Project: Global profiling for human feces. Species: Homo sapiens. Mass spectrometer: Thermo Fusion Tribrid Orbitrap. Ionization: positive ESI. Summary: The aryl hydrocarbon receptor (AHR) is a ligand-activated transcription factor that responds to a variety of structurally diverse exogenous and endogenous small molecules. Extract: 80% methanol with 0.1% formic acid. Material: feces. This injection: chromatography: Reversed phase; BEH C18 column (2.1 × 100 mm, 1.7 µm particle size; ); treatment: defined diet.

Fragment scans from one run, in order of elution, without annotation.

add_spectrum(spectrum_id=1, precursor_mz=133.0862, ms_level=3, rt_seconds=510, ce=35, mzs=[89.059, 91.137], intensities=[100.0, 83.3])

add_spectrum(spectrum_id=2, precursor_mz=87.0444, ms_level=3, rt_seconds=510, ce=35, mzs=[50.691, 55.242, 55.279, 58.472, 59.645, 59.949, 63.802, 69.047, 69.085, 69.709, 73.777, 75.979, 76.487, 77.188, 77.198, 81.536, 82.388, 84.162], intensities=[100.0, 64.0, 68.0, 69.1, 66.4, 64.0, 64.6, 79.4, 68.4, 63.1, 66.3, 67.1, 73.0, 77.2, 74.7, 66.7, 81.5, 70.8])

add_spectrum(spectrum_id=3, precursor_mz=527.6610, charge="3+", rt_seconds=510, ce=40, mzs=[59.049, 69.034, 73.029, 73.065, 81.034, 83.049, 87.044, 89.060, 90.064, 95.050, 99.044, 111.044, 113.060, 133.086, 137.060, 155.071, 177.112], intensities=[2.4, 2.5, 10.3, 2.6, 2.8, 2.8, 24.5, 100.0, 2.3, 5.5, 4.0, 4.8, 3.1, 38.9, 3.8, 2.1, 5.2])

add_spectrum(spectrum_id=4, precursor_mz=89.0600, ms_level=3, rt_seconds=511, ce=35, mzs=[64.379, 70.493, 71.580, 71.846, 71.868, 74.517, 76.961, 77.089, 79.302, 81.589, 84.655, 86.522], intensities=[89.4, 67.6, 100.0, 82.8, 62.7, 69.5, 81.9, 69.1, 62.3, 69.4, 67.0, 82.1])

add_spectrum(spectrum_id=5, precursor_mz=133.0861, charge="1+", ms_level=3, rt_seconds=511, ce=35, mzs=[75.554, 89.060, 95.374], intensities=[45.8, 100.0, 45.9])

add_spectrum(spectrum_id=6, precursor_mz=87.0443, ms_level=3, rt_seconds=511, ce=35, mzs=[56.217, 85.337], intensities=[93.4, 100.0])

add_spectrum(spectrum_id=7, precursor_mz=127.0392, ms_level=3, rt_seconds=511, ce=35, mzs=[53.039, 54.527, 104.516, 109.028, 127.039], intensities=[11.0, 6.4, 4.8, 9.5, 100.0])

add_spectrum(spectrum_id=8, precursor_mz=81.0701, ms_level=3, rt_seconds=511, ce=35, mzs=[53.039, 71.340, 79.055, 81.070], intensities=[87.9, 42.0, 100.0, 91.4])

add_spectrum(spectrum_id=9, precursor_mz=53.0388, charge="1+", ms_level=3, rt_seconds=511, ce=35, mzs=[50.414, 51.023], intensities=[62.4, 100.0])

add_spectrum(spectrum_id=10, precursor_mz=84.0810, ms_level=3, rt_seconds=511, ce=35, mzs=[52.717, 55.055, 56.050, 67.087, 82.065, 84.081], intensities=[2.4, 4.3, 38.3, 2.4, 8.1, 100.0])

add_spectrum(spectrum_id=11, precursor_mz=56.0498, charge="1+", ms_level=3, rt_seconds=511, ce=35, mzs=[52.256], intensities=[100.0])

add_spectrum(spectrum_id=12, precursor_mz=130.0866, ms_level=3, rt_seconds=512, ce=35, mzs=[111.895], intensities=[100.0])

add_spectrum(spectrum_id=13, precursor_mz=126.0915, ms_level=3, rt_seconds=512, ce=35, mzs=[53.148, 55.572, 58.529, 60.510, 69.868, 70.289, 73.969, 76.493, 77.178, 79.203, 79.983, 83.680, 88.594, 89.774, 102.317, 110.052, 112.052, 112.068], intensities=[90.4, 85.7, 78.5, 81.2, 84.3, 87.1, 89.5, 96.2, 79.0, 87.2, 78.3, 79.2, 81.8, 79.0, 88.2, 100.0, 91.0, 84.8])

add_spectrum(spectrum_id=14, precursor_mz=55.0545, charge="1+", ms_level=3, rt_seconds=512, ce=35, mzs=[51.023, 53.234, 53.345], intensities=[100.0, 44.8, 41.5])

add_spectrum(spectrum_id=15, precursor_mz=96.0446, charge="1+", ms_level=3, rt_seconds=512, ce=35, mzs=[50.799, 78.034, 79.575, 96.045], intensities=[16.9, 47.1, 19.1, 100.0])

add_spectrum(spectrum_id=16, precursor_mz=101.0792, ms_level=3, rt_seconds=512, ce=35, mzs=[50.546, 51.592, 55.714, 57.631, 57.674, 61.862, 62.793, 77.073, 78.010, 78.439, 78.610, 79.109, 79.426, 79.576, 82.215, 83.270, 88.015, 97.118], intensities=[99.8, 80.8, 98.5, 81.3, 82.2, 100.0, 83.3, 85.5, 87.3, 81.6, 97.1, 91.1, 89.6, 90.2, 91.8, 91.3, 78.9, 81.7])

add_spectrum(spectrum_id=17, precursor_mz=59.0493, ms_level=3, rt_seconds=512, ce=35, mzs=[50.006, 50.105, 50.356, 51.940, 53.064, 55.383], intensities=[89.7, 91.2, 97.9, 96.2, 99.4, 100.0])

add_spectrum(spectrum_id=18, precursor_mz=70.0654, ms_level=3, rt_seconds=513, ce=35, mzs=[70.065], intensities=[100.0])

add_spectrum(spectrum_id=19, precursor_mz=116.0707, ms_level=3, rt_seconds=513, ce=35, mzs=[51.149, 52.580, 67.861, 68.955, 73.597, 73.840, 74.854, 75.011, 81.161, 82.021, 85.493, 86.209, 90.662, 93.848, 100.526, 106.417, 107.570, 113.719], intensities=[79.2, 92.6, 81.6, 87.0, 91.3, 85.5, 83.2, 87.7, 77.5, 78.9, 90.1, 88.2, 89.6, 86.6, 81.8, 89.0, 82.0, 100.0])

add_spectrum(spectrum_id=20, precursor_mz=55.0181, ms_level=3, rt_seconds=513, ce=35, mzs=[50.173, 50.187, 50.687, 53.445], intensities=[93.5, 100.0, 98.7, 87.2])

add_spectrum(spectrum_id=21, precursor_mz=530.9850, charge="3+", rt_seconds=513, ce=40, mzs=[59.050, 69.034, 73.029, 73.065, 81.034, 87.044, 89.060, 90.063, 95.049, 99.044, 111.044, 113.060, 133.086, 137.060, 155.070, 177.112, 178.283], intensities=[2.2, 2.2, 12.1, 2.4, 4.2, 26.4, 100.0, 2.4, 6.3, 4.3, 5.5, 3.5, 35.0, 4.6, 2.6, 4.1, 4.4])

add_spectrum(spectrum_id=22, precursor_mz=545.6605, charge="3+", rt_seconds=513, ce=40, mzs=[69.034, 73.029, 73.065, 83.050, 87.044, 89.060, 90.064, 95.049, 99.045, 109.065, 111.044, 113.060, 131.071, 133.086, 137.060, 177.112, 178.286], intensities=[2.3, 11.7, 2.8, 2.8, 27.3, 100.0, 3.4, 5.4, 3.2, 2.1, 4.8, 2.8, 2.0, 31.5, 3.1, 4.4, 3.5])

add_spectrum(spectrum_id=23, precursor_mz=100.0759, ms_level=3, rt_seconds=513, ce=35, mzs=[56.050, 77.056, 82.066, 100.076], intensities=[44.8, 8.2, 11.2, 100.0])

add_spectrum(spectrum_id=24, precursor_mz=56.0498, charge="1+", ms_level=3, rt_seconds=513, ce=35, mzs=[50.916, 50.921, 51.109, 56.050], intensities=[24.3, 23.0, 23.6, 100.0])

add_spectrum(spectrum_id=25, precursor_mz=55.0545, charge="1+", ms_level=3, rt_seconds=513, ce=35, mzs=[51.623, 51.851, 52.774], intensities=[95.6, 100.0, 99.4])

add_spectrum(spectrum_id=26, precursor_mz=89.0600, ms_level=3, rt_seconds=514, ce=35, mzs=[68.966, 73.254, 75.477, 78.345, 84.605, 86.758, 87.069], intensities=[80.8, 100.0, 78.2, 72.7, 66.8, 74.0, 76.8])

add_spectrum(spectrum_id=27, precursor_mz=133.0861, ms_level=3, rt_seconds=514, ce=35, mzs=[89.060], intensities=[100.0])

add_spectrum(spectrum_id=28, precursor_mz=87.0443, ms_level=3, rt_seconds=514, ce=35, mzs=[57.736, 61.060, 63.543, 73.561], intensities=[94.5, 100.0, 84.2, 92.9])

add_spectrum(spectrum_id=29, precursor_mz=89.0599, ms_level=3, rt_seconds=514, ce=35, mzs=[59.018, 60.777, 61.924, 67.998, 68.522, 75.296, 75.812, 76.750, 80.413, 81.169, 83.600, 85.016, 85.371, 85.717], intensities=[90.4, 96.0, 100.0, 77.3, 88.3, 80.1, 90.8, 84.9, 85.6, 92.6, 77.3, 92.8, 99.3, 76.8])

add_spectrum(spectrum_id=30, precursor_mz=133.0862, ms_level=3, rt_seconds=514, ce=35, mzs=[84.579, 106.361], intensities=[88.2, 100.0])

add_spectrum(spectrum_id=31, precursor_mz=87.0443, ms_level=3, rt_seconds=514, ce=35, mzs=[53.054, 54.007, 54.449, 55.549, 58.513, 61.324, 63.544, 63.969, 64.322, 64.571, 69.386, 73.091, 77.134, 78.968, 79.599, 83.891], intensities=[67.9, 74.8, 78.6, 80.8, 77.8, 70.2, 77.7, 69.3, 100.0, 76.5, 89.8, 80.9, 79.7, 68.7, 70.3, 69.9])

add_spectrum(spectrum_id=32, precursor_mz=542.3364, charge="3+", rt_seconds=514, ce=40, mzs=[73.029, 73.065, 81.034, 83.049, 87.044, 89.060, 90.063, 95.049, 99.044, 111.044, 113.060, 131.070, 133.086, 137.060, 155.071, 177.112, 178.283, 195.123], intensities=[10.5, 2.5, 4.0, 2.3, 24.8, 100.0, 2.8, 5.7, 4.2, 4.3, 3.4, 2.7, 37.1, 3.8, 2.1, 6.0, 5.6, 2.1])

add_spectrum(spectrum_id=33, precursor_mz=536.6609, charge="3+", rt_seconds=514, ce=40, mzs=[69.034, 73.029, 73.065, 81.034, 83.050, 87.044, 89.060, 95.049, 99.044, 111.044, 113.060, 133.086, 137.060, 155.071, 177.112], intensities=[2.3, 12.0, 2.2, 3.6, 2.3, 27.2, 100.0, 5.9, 4.6, 5.5, 3.5, 33.5, 4.6, 2.0, 4.6])

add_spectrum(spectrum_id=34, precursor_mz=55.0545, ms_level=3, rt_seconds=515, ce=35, mzs=[50.239, 51.513, 52.828], intensities=[100.0, 82.2, 92.3])

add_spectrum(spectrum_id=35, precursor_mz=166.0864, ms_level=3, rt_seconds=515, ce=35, mzs=[79.055, 81.058, 96.081, 106.065, 107.073, 120.081, 121.089, 122.096, 124.076, 131.083, 148.077, 148.173, 166.087], intensities=[3.7, 2.6, 100.0, 25.0, 18.2, 12.4, 4.1, 8.6, 28.3, 2.1, 4.4, 2.8, 8.0])

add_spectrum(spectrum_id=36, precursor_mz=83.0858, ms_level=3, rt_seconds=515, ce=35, mzs=[51.241, 55.055, 55.328, 56.480, 59.333, 60.060, 60.908, 63.394, 66.445, 68.487, 73.022, 75.469], intensities=[19.3, 100.0, 18.5, 15.5, 17.4, 18.4, 16.7, 16.2, 21.6, 15.7, 20.1, 16.5])

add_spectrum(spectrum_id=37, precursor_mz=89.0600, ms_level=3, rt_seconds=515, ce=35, mzs=[64.026, 66.205, 68.935, 70.173, 70.789, 78.533, 78.923, 86.007, 86.129], intensities=[85.7, 93.4, 84.2, 84.0, 100.0, 77.6, 99.1, 84.4, 90.5])

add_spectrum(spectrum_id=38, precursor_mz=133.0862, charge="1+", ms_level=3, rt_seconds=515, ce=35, mzs=[89.060, 130.841], intensities=[100.0, 36.0])

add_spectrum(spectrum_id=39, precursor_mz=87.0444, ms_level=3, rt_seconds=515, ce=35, mzs=[51.555, 52.864, 53.499, 55.595, 57.026, 59.474, 59.786, 60.172, 63.706, 64.772, 67.356, 68.280, 68.571, 72.086, 74.907, 76.122, 79.539, 87.045], intensities=[73.4, 76.3, 77.1, 95.5, 75.1, 75.7, 100.0, 74.8, 78.3, 75.1, 68.3, 81.1, 81.5, 81.3, 90.3, 94.3, 86.6, 86.2])

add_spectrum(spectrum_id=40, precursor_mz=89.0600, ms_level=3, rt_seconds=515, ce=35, mzs=[62.333, 66.931, 68.925, 69.993, 71.437, 71.941, 74.285, 74.382, 77.129, 78.919, 81.778, 85.868], intensities=[88.6, 85.1, 78.9, 74.7, 100.0, 68.5, 74.8, 79.7, 67.6, 67.0, 90.3, 59.8])

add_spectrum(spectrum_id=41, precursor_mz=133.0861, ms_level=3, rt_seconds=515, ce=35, mzs=[89.060], intensities=[100.0])

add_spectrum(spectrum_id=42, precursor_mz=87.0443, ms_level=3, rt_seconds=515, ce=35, mzs=[57.290], intensities=[100.0])

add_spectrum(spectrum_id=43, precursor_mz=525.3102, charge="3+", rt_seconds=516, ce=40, mzs=[69.034, 73.029, 73.065, 81.034, 83.049, 87.044, 89.060, 90.063, 95.049, 99.044, 111.044, 113.060, 131.070, 133.086, 137.060, 177.112], intensities=[3.1, 11.4, 2.2, 3.3, 2.5, 24.0, 100.0, 2.6, 5.8, 3.8, 4.8, 3.4, 2.0, 37.3, 3.5, 5.0])

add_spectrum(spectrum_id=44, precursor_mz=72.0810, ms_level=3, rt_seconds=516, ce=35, mzs=[55.054, 56.050, 57.058, 70.066, 72.081], intensities=[16.1, 15.1, 23.9, 15.0, 100.0])

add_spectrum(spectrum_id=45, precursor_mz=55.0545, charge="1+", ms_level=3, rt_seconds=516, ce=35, mzs=[51.007, 51.755, 52.148, 53.538], intensities=[87.8, 89.5, 100.0, 88.5])

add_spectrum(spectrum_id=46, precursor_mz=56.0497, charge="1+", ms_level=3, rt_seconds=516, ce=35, mzs=[56.050], intensities=[100.0])

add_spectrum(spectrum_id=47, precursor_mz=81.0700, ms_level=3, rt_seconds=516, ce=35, mzs=[50.211, 52.286, 52.550, 53.293, 57.316, 57.663, 62.657, 64.686, 65.039, 67.960, 70.773, 71.504, 72.138, 72.808, 74.342, 76.149, 76.159, 78.994], intensities=[86.6, 71.8, 72.7, 88.4, 77.1, 81.1, 76.4, 84.3, 98.4, 89.9, 74.6, 84.2, 77.4, 86.8, 83.2, 100.0, 82.3, 90.2])

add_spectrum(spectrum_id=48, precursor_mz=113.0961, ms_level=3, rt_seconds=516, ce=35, mzs=[74.525], intensities=[100.0])

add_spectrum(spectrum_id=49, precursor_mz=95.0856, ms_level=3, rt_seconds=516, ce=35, mzs=[50.112, 54.981, 55.055, 55.850, 56.023, 56.903, 60.024, 60.614, 60.953, 66.047, 72.122, 72.696, 72.785, 74.399, 79.997, 85.314, 87.350, 91.560], intensities=[85.8, 68.5, 100.0, 67.0, 72.3, 76.2, 67.5, 72.0, 71.9, 82.6, 78.0, 83.9, 78.3, 83.2, 67.6, 74.7, 85.4, 87.0])

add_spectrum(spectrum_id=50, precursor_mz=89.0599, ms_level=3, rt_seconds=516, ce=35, mzs=[64.398, 69.200, 70.994, 72.725, 73.614, 80.489, 82.509, 85.518], intensities=[100.0, 85.2, 90.7, 95.2, 88.3, 95.6, 96.0, 93.8])

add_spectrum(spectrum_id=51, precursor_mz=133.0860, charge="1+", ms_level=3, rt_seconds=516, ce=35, mzs=[60.498, 89.060, 111.527, 131.472], intensities=[77.0, 100.0, 79.7, 68.6])

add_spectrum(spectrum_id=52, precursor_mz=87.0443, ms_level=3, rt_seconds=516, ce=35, mzs=[51.101, 52.927, 53.590, 55.350, 57.864, 59.409, 59.905, 62.353, 65.112, 65.221, 65.729, 65.783, 69.987, 72.234, 73.050, 77.860, 78.674, 81.835], intensities=[81.8, 100.0, 97.1, 85.0, 78.7, 75.1, 71.0, 93.8, 75.8, 74.1, 85.3, 86.5, 89.7, 71.4, 78.0, 94.1, 74.3, 70.5])

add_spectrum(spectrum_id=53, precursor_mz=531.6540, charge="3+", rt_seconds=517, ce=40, mzs=[59.049, 69.034, 73.029, 87.044, 89.060, 90.063, 95.050, 99.044, 111.044, 131.070, 133.086, 134.090, 137.060, 177.112, 178.277], intensities=[2.0, 2.6, 11.1, 26.6, 100.0, 7.3, 5.0, 2.8, 3.9, 2.0, 33.2, 4.1, 3.1, 4.5, 2.5])

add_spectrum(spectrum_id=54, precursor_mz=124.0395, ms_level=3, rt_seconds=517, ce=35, mzs=[51.462, 53.039, 72.863, 78.034, 80.050, 82.682, 87.816, 96.045, 124.039], intensities=[6.4, 6.5, 5.9, 25.9, 55.9, 6.1, 5.4, 11.9, 100.0])

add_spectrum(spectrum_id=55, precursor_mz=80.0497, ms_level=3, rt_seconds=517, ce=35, mzs=[51.472, 53.039, 64.529, 80.050], intensities=[2.1, 13.6, 2.3, 100.0])

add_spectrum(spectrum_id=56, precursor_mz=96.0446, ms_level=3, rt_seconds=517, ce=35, mzs=[68.050, 78.034, 85.146, 96.044], intensities=[6.3, 20.3, 4.3, 100.0])

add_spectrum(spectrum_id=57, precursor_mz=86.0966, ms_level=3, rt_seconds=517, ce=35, mzs=[52.212, 53.465, 55.120, 56.968, 58.253, 60.764, 62.162, 63.688, 65.714, 66.929, 68.973, 70.645, 80.389, 81.201], intensities=[83.3, 72.5, 72.3, 73.3, 79.1, 73.5, 82.9, 100.0, 72.2, 75.3, 67.9, 84.0, 79.5, 75.5])

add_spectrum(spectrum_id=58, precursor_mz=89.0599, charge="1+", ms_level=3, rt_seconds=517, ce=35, mzs=[63.656, 63.740, 66.352, 73.048, 78.580, 81.117, 82.709, 86.559, 86.682], intensities=[86.6, 90.4, 100.0, 85.4, 80.0, 88.1, 91.6, 86.0, 85.0])

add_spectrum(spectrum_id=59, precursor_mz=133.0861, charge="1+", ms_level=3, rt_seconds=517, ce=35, mzs=[86.405, 89.061, 103.217], intensities=[62.8, 100.0, 65.0])

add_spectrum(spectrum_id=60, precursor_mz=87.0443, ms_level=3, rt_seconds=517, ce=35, mzs=[54.088, 78.007], intensities=[85.9, 100.0])

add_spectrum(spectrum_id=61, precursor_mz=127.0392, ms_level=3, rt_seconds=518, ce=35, mzs=[53.039, 60.038, 83.104, 109.028, 127.039], intensities=[6.8, 6.0, 4.7, 9.7, 100.0])

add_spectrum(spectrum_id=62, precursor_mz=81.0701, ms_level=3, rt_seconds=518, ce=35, mzs=[53.039, 79.055], intensities=[87.5, 100.0])

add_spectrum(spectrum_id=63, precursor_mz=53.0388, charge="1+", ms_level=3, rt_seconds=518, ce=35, mzs=[51.023, 51.480, 53.039], intensities=[100.0, 45.4, 40.5])

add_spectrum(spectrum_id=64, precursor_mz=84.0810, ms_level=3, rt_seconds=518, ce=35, mzs=[50.350, 55.055, 56.050, 70.451, 81.335, 82.066, 84.081], intensities=[2.7, 6.0, 41.3, 2.7, 2.4, 7.8, 100.0])

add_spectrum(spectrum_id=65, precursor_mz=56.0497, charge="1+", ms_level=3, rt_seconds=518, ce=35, mzs=[51.561], intensities=[100.0])

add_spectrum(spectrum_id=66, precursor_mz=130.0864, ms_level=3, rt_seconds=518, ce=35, mzs=[112.748], intensities=[100.0])

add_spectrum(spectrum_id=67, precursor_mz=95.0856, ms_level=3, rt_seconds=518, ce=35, mzs=[67.054], intensities=[100.0])

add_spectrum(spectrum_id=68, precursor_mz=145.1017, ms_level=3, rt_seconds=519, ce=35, mzs=[69.599, 73.276, 117.070], intensities=[91.2, 80.1, 100.0])

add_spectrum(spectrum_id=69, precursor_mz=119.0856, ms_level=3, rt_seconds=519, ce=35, mzs=[91.054, 92.565, 119.085], intensities=[100.0, 92.5, 98.7])

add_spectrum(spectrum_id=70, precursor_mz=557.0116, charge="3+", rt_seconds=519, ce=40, mzs=[73.029, 73.065, 81.034, 87.044, 89.060, 95.049, 99.044, 111.044, 113.060, 131.070, 133.086, 137.060, 155.070, 177.112, 178.273], intensities=[11.2, 2.3, 3.0, 26.5, 100.0, 5.9, 3.6, 5.1, 3.9, 2.5, 42.7, 3.6, 2.8, 6.8, 3.3])

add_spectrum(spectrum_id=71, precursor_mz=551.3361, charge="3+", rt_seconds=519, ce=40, mzs=[73.029, 73.065, 81.034, 83.049, 87.044, 89.060, 90.063, 95.049, 99.044, 111.044, 113.060, 131.070, 133.086, 137.060, 155.071, 177.112, 195.123], intensities=[9.8, 2.9, 3.0, 2.2, 25.1, 100.0, 2.5, 5.3, 4.0, 5.0, 3.5, 2.7, 43.4, 4.0, 2.2, 6.9, 2.4])

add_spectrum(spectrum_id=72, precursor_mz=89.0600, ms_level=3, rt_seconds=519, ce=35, mzs=[69.366, 69.444, 72.324, 74.230, 76.426, 77.685, 78.420, 82.322, 85.661, 86.170, 86.183], intensities=[100.0, 77.7, 75.9, 79.6, 79.8, 90.0, 77.5, 73.5, 71.5, 88.3, 67.4])

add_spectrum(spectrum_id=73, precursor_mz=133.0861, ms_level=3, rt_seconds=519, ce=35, mzs=[61.695, 62.597, 62.619, 67.164, 69.543, 73.811, 74.624, 79.254, 83.351, 84.656, 86.076, 89.060, 93.716, 101.117, 105.296, 123.462, 125.878, 130.375], intensities=[48.1, 49.0, 57.6, 54.0, 47.2, 47.7, 49.3, 46.7, 44.5, 51.5, 50.1, 100.0, 44.5, 48.8, 48.8, 45.0, 51.2, 52.7])

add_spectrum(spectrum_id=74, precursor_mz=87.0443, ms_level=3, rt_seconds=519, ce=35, mzs=[53.772, 76.280, 83.923], intensities=[98.4, 90.2, 100.0])
